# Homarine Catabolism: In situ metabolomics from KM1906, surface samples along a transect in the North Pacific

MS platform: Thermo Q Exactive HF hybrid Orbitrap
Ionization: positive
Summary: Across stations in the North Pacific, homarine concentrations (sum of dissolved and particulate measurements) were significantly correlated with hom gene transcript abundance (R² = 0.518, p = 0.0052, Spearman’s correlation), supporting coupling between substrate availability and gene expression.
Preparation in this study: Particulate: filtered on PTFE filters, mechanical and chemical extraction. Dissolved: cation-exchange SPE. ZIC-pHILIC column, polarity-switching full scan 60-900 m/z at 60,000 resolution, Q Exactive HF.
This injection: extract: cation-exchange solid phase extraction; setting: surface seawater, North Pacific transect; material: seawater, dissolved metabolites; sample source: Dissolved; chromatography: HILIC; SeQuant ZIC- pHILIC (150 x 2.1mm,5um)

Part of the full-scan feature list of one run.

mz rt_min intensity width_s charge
120.056 4.10 3.6e4 18 -
137.057 4.10 3.2e4 6 -
70.041 4.10 2.5e4 16 -
106.065 4.10 2.4e4 24 -
97.051 4.10 2.2e4 4 -
316.284 4.10 1.6e4 24 -
358.234 4.11 2.1e4 25 -
205.061 4.11 1.9e4 14 -
183.998 4.11 1.6e4 32 -
420.332 4.13 4.0e4 181 -
150.085 4.13 3.1e4 17 -
187.061 4.13 3.0e4 19 -
196.091 4.13 2.4e4 30 -
170.045 4.14 4.3e4 25 -
343.154 4.14 1.6e4 23 -
140.143 4.16 3.7e4 20 -
206.045 4.18 2.0e4 26 -
105.045 4.19 3.6e4 16 -
122.060 4.19 2.5e4 82 -
284.294 4.21 2.3e4 26 -
130.065 4.21 2.3e4 38 -
126.074 4.21 1.8e4 21 -
97.051 4.21 1.6e4 13 -
235.108 4.22 4.9e4 37 -
160.023 4.22 1.9e4 42 -
201.066 4.22 1.8e4 27 -
198.149 4.22 1.7e4 15 -
249.185 4.22 1.6e4 25 -
140.053 4.24 2.7e4 37 -
183.102 4.24 2.0e4 44 -
234.133 4.24 1.8e4 5 -
136.112 4.24 1.6e4 20 -
113.035 4.25 2.7e4 21 -
416.373 4.25 1.6e4 7 -
93.045 4.27 3.8e4 49 -
334.310 4.27 1.8e4 20 -
134.096 4.27 1.7e4 12 -
278.202 4.27 1.6e4 13 -
193.060 4.28 4.1e4 32 -
115.087 4.28 2.4e4 49 -
112.087 4.28 2.3e4 63 -
258.170 4.28 2.1e4 34 -
278.211 4.28 1.8e4 19 -
125.096 4.28 1.8e4 24 -
182.081 4.28 1.7e4 12 -
168.065 4.30 3.8e4 58 -
143.054 4.30 3.2e4 20 -
136.051 4.30 2.7e4 31 -
84.081 4.30 2.3e4 31 -
318.300 4.31 2.3e4 5 -
150.066 4.31 2.1e4 36 -
165.139 4.31 1.8e4 44 -
208.934 4.31 1.7e4 45 -
382.877 4.31 1.7e4 11 -
108.045 4.31 1.6e4 37 -
112.051 4.33 5.8e4 34 -
267.960 4.35 1.7e4 11 -
438.379 4.36 1.8e4 32 -
71.050 4.36 1.7e4 7 -
81.045 4.38 9.9e4 163 -
117.066 4.39 5.5e4 22 -
405.135 4.39 4.2e4 32 -
218.211 4.39 2.1e4 53 -
199.054 4.39 2.0e4 34 -
99.056 4.41 9.3e4 25 -
112.040 4.41 4.8e4 25 -
239.128 4.41 2.2e4 114 -
153.066 4.41 2.2e4 44 -
316.188 4.41 2.0e4 23 -
157.097 4.41 1.8e4 16 -
158.096 4.41 1.6e4 24 -
425.266 4.41 1.6e4 28 -
340.348 4.42 2.0e4 5 -
89.060 4.42 2.0e4 57 -
88.095 4.42 1.9e4 17 -
300.201 4.42 1.8e4 7 -
343.154 4.42 1.7e4 22 -
243.055 4.45 2.7e4 40 -
189.148 4.45 1.7e4 18 -
105.045 4.47 3.1e4 12 -
201.066 4.47 1.7e4 9 -
330.264 4.49 1.9e4 8 -
148.039 4.49 1.7e4 43 -
104.107 4.49 1.6e4 35 -
206.045 4.50 1.9e4 6 -
98.051 4.53 8.1e4 6 -
141.113 4.53 5.6e4 17 -
316.188 4.53 2.0e4 7 -
251.223 4.53 1.9e4 52 -
383.114 4.53 1.8e4 11 -
258.279 4.53 1.8e4 7 -
73.040 4.53 1.6e4 14 -
186.185 4.55 2.0e4 77 -
225.134 4.55 1.8e4 24 -
194.997 4.55 1.8e4 16 -
460.269 4.56 1.8e4 9 -
182.081 4.58 2.2e4 16 -
95.019 4.58 2.1e4 50 -
394.352 4.58 2.0e4 15 -
145.040 4.59 4.2e4 32 -
117.111 4.59 2.5e4 82 -
218.936 4.59 2.0e4 47 -
202.144 4.59 1.9e4 55 -
141.091 4.59 1.8e4 20 -
212.033 4.59 1.6e4 24 -
101.079 4.59 1.6e4 12 -
139.018 4.61 2.4e4 61 -
187.061 4.61 2.0e4 25 -
198.112 4.61 2.0e4 15 -
111.081 4.61 1.9e4 49 -
115.076 4.61 1.9e4 26 -
132.121 4.61 1.8e4 68 -
278.903 4.62 2.9e4 44 -
273.975 4.62 2.8e4 27 -
144.927 4.62 2.0e4 45 -
198.055 4.62 1.9e4 30 -
131.162 4.62 1.7e4 22 -
101.061 4.64 3.6e4 9 -
709.515 4.64 2.0e4 33 -
125.096 4.64 1.9e4 22 -
100.052 4.66 5.6e4 25 -
193.002 4.66 4.7e4 85 -
171.138 4.66 3.8e4 201 -
208.181 4.66 2.2e4 61 -
227.286 4.66 2.1e4 9 -
181.014 4.66 1.9e4 33 -
382.877 4.66 1.9e4 17 -
199.049 4.66 1.8e4 66 -
249.185 4.66 1.6e4 16 -
140.071 4.67 3.8e4 44 -
447.347 4.67 1.7e4 10 -
130.109 4.67 1.6e4 10 -
99.055 4.69 1.0e5 25 -
97.051 4.69 2.8e4 12 -
113.071 4.69 1.9e4 55 -
202.217 4.69 1.8e4 17 -
71.050 4.69 1.7e4 8 -
240.232 4.69 1.7e4 8 -
273.089 4.70 9.9e4 34 -
475.297 4.70 2.4e4 78 -
469.938 4.70 1.9e4 28 -
382.130 4.70 1.8e4 32 -
169.086 4.70 1.7e4 6 -
154.122 4.70 1.6e4 10 -
246.133 4.72 2.3e4 48 -
125.043 4.72 1.7e4 6 -
140.082 4.73 1.8e4 12 -
105.070 4.73 1.7e4 32 -
136.112 4.73 1.6e4 26 -
98.045 4.75 6.9e4 28 -
116.053 4.75 2.6e4 56 -
117.102 4.75 2.2e4 41 -
186.008 4.75 1.9e4 20 -
104.037 4.75 1.8e4 41 -
101.055 4.76 8.6e4 27 -
99.048 4.76 6.8e4 25 -
251.985 4.76 2.0e4 60 -
340.348 4.76 2.0e4 26 -
288.112 4.76 1.8e4 11 -
153.077 4.76 1.6e4 8 -
133.064 4.76 1.6e4 8 -
214.050 4.78 2.4e4 9 -
273.253 4.78 1.8e4 31 -
113.060 4.78 1.7e4 13 -
318.300 4.78 1.6e4 6 -
136.062 4.79 8.2e4 29 -
100.058 4.79 7.4e4 27 -
288.253 4.79 2.3e4 21 -
428.275 4.79 2.0e4 30 -
482.405 4.79 1.9e4 7 -
302.305 4.79 1.8e4 20 -
330.264 4.79 1.8e4 14 -
242.045 4.79 1.7e4 14 -
126.091 4.79 1.6e4 32 -
105.045 4.81 4.0e4 27 -
312.229 4.81 3.1e4 43 -
360.180 4.81 2.5e4 100 -
68.050 4.81 2.1e4 76 -
160.097 4.81 1.9e4 33 -
226.211 4.81 1.6e4 11 -
521.358 4.82 3.5e4 30 -
262.144 4.82 2.6e4 39 -
141.091 4.82 2.2e4 24 -
450.184 4.82 1.8e4 16 -
213.093 4.82 1.6e4 18 -
152.128 4.84 1.9e4 16 -
126.074 4.84 1.7e4 46 -
141.983 4.86 2.1e4 89 -
306.181 4.86 1.9e4 11 -
164.971 4.86 1.9e4 9 -
101.062 4.87 5.6e4 11 -
147.055 4.87 4.9e4 30 -
166.086 4.87 2.3e4 14 -
552.871 4.87 2.0e4 70 -
213.160 4.87 1.9e4 14 -
190.069 4.87 1.7e4 17 -
98.985 4.89 5.1e4 31 -
230.175 4.89 2.0e4 20 -
146.064 4.90 7.6e4 30 -
141.047 4.92 8.1e4 30 -
